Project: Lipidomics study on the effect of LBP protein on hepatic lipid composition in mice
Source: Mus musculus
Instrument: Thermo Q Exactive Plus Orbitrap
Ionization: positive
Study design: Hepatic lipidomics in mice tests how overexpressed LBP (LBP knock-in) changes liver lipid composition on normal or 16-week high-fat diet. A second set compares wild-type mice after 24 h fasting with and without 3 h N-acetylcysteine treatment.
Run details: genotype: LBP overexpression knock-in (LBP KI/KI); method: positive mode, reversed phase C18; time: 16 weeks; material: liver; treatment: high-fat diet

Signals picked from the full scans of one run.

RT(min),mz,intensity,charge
20.52,363.946,2.6e5,-
20.52,352.899,2.3e5,-
20.52,431.934,2.0e5,-
20.52,228.270,1.8e5,-
20.52,652.416,1.4e5,-
20.52,447.907,1.2e5,-
20.52,392.996,1.1e5,-
20.52,621.846,1.0e5,-
20.52,417.882,9.3e4,-
20.52,445.986,9.3e4,-
20.52,696.442,9.2e4,-
20.52,281.906,8.2e4,-
20.54,420.887,3.8e5,-
20.54,458.833,8.0e4,-
20.59,481.875,3.3e5,-
20.59,624.852,2.6e5,-
20.59,553.857,1.3e5,-
20.59,828.815,1.2e5,-
20.59,558.860,8.4e4,-
20.61,898.791,1.9e6,1
20.61,362.928,1.6e6,1
20.61,846.759,1.5e6,-
20.61,907.777,1.4e6,1
20.61,825.777,1.3e6,-
20.61,634.880,8.8e5,-
20.61,702.868,8.3e5,1
20.61,926.820,8.2e5,-
20.61,890.783,8.2e5,-
20.61,924.805,7.8e5,-
20.61,877.736,7.8e5,-
20.61,930.852,7.6e5,-
20.61,922.792,7.2e5,-
20.61,424.899,6.7e5,-
20.61,770.855,6.1e5,1
20.61,928.836,5.8e5,-
20.61,906.764,5.7e5,-
20.61,854.735,5.0e5,-
20.61,838.843,4.8e5,-
20.61,882.840,4.5e5,-
20.61,294.940,4.4e5,-
20.61,851.719,3.6e5,-
20.61,488.875,3.4e5,-
20.61,549.863,3.0e5,-
20.61,556.863,3.0e5,-
20.61,408.921,2.8e5,-
20.61,916.790,2.8e5,-
20.61,931.776,2.4e5,-
20.61,692.839,2.0e5,-
20.61,760.826,1.9e5,-
20.61,608.881,1.9e5,-
20.61,575.506,1.8e5,-
20.61,685.839,1.7e5,-
20.61,832.826,1.7e5,-
20.61,1042.807,1.6e5,-
20.61,617.851,1.5e5,-
20.61,786.830,1.3e5,-
20.61,422.884,1.3e5,-
20.61,601.526,1.3e5,-
20.61,1110.794,1.1e5,-
20.61,490.872,1.1e5,-
20.61,379.919,9.0e4,-
20.61,515.895,7.9e4,-
20.61,626.849,7.8e4,-
20.63,498.904,1.7e6,1
20.63,566.892,1.3e6,1
20.63,232.117,3.6e5,-
20.63,446.890,3.1e5,-
20.63,644.836,2.7e5,-
20.63,514.878,2.6e5,-
20.63,974.820,2.4e5,-
20.63,712.823,2.2e5,-
20.63,368.885,2.1e5,-
20.63,378.902,1.9e5,-
20.63,764.838,1.8e5,-
20.63,582.866,1.8e5,-
20.63,540.893,1.6e5,-
20.63,650.854,1.3e5,-
20.63,364.123,1.3e5,-
20.63,482.859,1.2e5,-
20.63,753.826,1.1e5,-
20.63,303.899,9.5e4,-
20.63,534.875,8.8e4,-
20.63,694.836,8.3e4,-
20.63,414.870,8.2e4,-
20.63,472.905,7.9e4,-
20.66,508.860,4.1e5,-
20.66,612.885,1.7e5,-
20.66,544.897,1.5e5,-
20.66,718.843,1.5e5,-
20.66,589.856,1.1e5,-
20.66,968.801,8.2e4,-
20.66,822.799,7.8e4,-
20.66,984.775,7.7e4,-
20.68,628.863,2.6e5,-
20.68,696.851,2.2e5,-
20.68,476.909,2.0e5,-
20.68,780.811,1.9e5,-
20.68,232.909,1.4e5,-
20.68,680.873,1.0e5,-
20.68,635.883,8.6e4,-
20.68,754.810,8.6e4,-
20.70,440.872,5.3e5,-
20.70,560.875,3.7e5,-
20.70,242.927,3.2e5,-
20.70,300.897,2.2e5,-
20.70,504.862,1.6e5,-
20.70,572.849,1.3e5,-
20.70,708.824,9.6e4,-
20.70,686.822,9.6e4,-
20.70,618.835,9.4e4,-
20.70,602.863,7.9e4,-
20.72,492.887,4.5e5,-
20.72,576.847,3.3e5,-
20.72,436.873,1.9e5,-
20.72,640.837,9.0e4,-
20.72,748.860,7.6e4,-
20.75,904.835,2.6e6,1
20.75,852.805,2.6e6,1
20.75,900.805,2.4e6,1
20.75,848.774,2.2e6,1
20.75,850.790,2.2e6,1
20.75,895.719,2.1e6,1
20.75,872.774,1.8e6,1
20.75,880.836,1.5e6,1
20.75,907.776,1.4e6,1
20.75,824.774,1.3e6,1
20.75,898.790,1.1e6,1
20.75,855.745,1.0e6,-
20.75,853.731,9.9e5,1
20.75,905.761,9.4e5,1
20.75,923.749,8.7e5,1
20.75,877.736,8.5e5,1
20.75,846.759,8.4e5,-
20.75,930.852,7.6e5,-
20.75,893.703,6.5e5,1
20.75,921.734,6.2e5,1
20.75,926.819,6.0e5,-
20.75,871.718,5.9e5,1
20.75,869.704,5.8e5,1
20.75,922.791,5.5e5,-
20.75,903.746,5.5e5,1
20.75,851.717,3.9e5,1
20.75,919.718,3.4e5,-
20.75,272.946,3.4e5,-
20.75,929.760,2.9e5,-
20.75,943.719,2.6e5,1
20.75,927.743,2.5e5,-
20.75,340.933,2.1e5,-
20.75,868.692,1.3e5,-
20.75,948.750,1.1e5,-
20.75,622.845,8.3e4,-
20.77,550.846,1.1e5,-
20.79,372.884,3.6e5,-
20.82,570.830,1.0e5,-
20.84,304.896,7.4e5,-
20.84,378.840,8.3e4,-
20.91,895.719,2.2e6,1
20.91,900.805,2.2e6,1
20.91,850.789,2.0e6,1
20.91,848.774,1.9e6,1
20.91,872.775,1.6e6,1
20.91,880.835,1.6e6,1
20.91,824.774,1.3e6,1
20.91,907.776,1.3e6,1
20.91,898.790,1.0e6,1
20.91,857.760,1.0e6,1
20.91,853.731,9.9e5,1
20.91,855.745,9.6e5,1
20.91,923.749,9.5e5,1
20.91,905.761,9.4e5,1
20.91,930.852,8.3e5,1
20.91,877.735,8.3e5,1
20.91,921.734,7.6e5,1
20.91,846.759,6.9e5,1
20.91,928.836,6.8e5,1
20.91,873.733,6.4e5,1
20.91,869.704,6.2e5,1
20.91,871.718,5.9e5,1
20.91,926.820,5.7e5,-
20.91,893.703,5.7e5,1
20.91,829.730,5.3e5,1
20.91,924.805,5.1e5,-
20.91,903.746,5.0e5,1
20.91,885.792,4.8e5,1
20.91,922.791,4.8e5,-
20.91,919.719,3.9e5,1
20.91,851.716,3.6e5,-
20.91,845.704,3.5e5,1
20.91,908.866,3.3e5,-
20.91,867.688,2.8e5,-
20.91,927.741,2.5e5,1
20.91,943.719,2.5e5,1
20.91,945.734,2.3e5,-
20.91,929.760,2.3e5,-
20.91,901.764,2.2e5,-
20.91,931.776,2.0e5,-
20.91,917.704,1.4e5,-
20.91,891.686,1.3e5,-
20.91,638.819,8.7e4,-
20.93,502.843,1.5e5,-
20.93,554.856,1.0e5,-
20.96,470.892,8.3e4,-
21.02,310.853,9.0e4,-
21.05,876.806,2.2e6,1
21.05,874.791,1.5e6,1
21.05,902.822,1.1e6,1
21.05,904.837,8.4e5,1
21.05,880.750,6.9e5,-
21.05,900.806,5.6e5,1
21.05,848.775,4.8e5,1
21.05,850.791,4.5e5,-
21.05,872.776,3.9e5,-
21.05,905.762,3.1e5,-
21.05,877.735,3.0e5,-
21.05,930.853,2.5e5,-
21.14,326.987,8.9e4,-
21.21,876.807,1.0e6,1
21.21,874.791,7.0e5,1
21.21,881.762,6.1e5,1
21.21,902.822,4.9e5,1
21.21,904.837,4.1e5,1
21.21,900.806,2.5e5,-
21.21,880.751,2.5e5,-
21.21,848.776,2.4e5,1
21.21,907.778,1.8e5,-
21.21,905.764,1.4e5,-
21.21,853.732,1.3e5,-
21.21,855.746,1.2e5,-
21.35,881.762,3.1e5,1
21.35,879.747,2.2e5,1
21.35,897.736,2.1e5,-
21.35,902.822,2.0e5,-
21.35,904.837,1.8e5,-
21.52,876.806,1.1e6,1
21.52,874.791,8.1e5,1
21.52,881.762,6.2e5,1
21.52,902.822,5.4e5,1
21.52,879.747,4.8e5,-
21.52,904.837,4.3e5,1
21.52,897.736,3.3e5,-
21.52,900.806,2.9e5,-
21.52,848.776,2.8e5,-
21.52,895.720,2.7e5,-
21.52,850.790,2.4e5,-
21.52,880.836,1.6e5,-
21.52,853.810,1.4e5,-
21.66,876.806,2.4e6,1
21.66,874.791,1.8e6,1
21.66,902.822,1.1e6,1
21.66,881.762,1.0e6,1
21.66,904.836,9.4e5,1
21.66,879.747,8.7e5,1
21.66,897.735,6.6e5,1
21.66,900.806,6.4e5,-
21.66,848.775,5.7e5,1
21.66,895.720,5.1e5,-
21.66,872.776,5.1e5,-
21.66,850.790,4.8e5,1
21.66,852.806,4.7e5,1
21.66,880.836,3.0e5,-
21.66,907.777,2.9e5,-
21.66,905.762,2.8e5,-
21.66,898.791,2.6e5,-
21.66,824.775,2.6e5,1
21.66,857.761,1.8e5,-
22.15,758.575,1.3e5,-
22.15,760.588,7.8e4,-
22.18,782.574,1.1e5,-
22.30,895.720,1.2e5,-
22.37,513.845,2.6e5,-
22.37,573.903,2.4e5,-
22.37,494.814,1.4e5,-
22.37,492.827,7.8e4,-
22.90,782.575,1.5e5,-
22.90,758.574,1.3e5,-
23.60,573.903,1.6e5,-
23.60,550.878,8.1e4,-
23.83,513.845,2.4e5,-
23.83,554.874,1.9e5,-
23.83,494.814,1.6e5,-
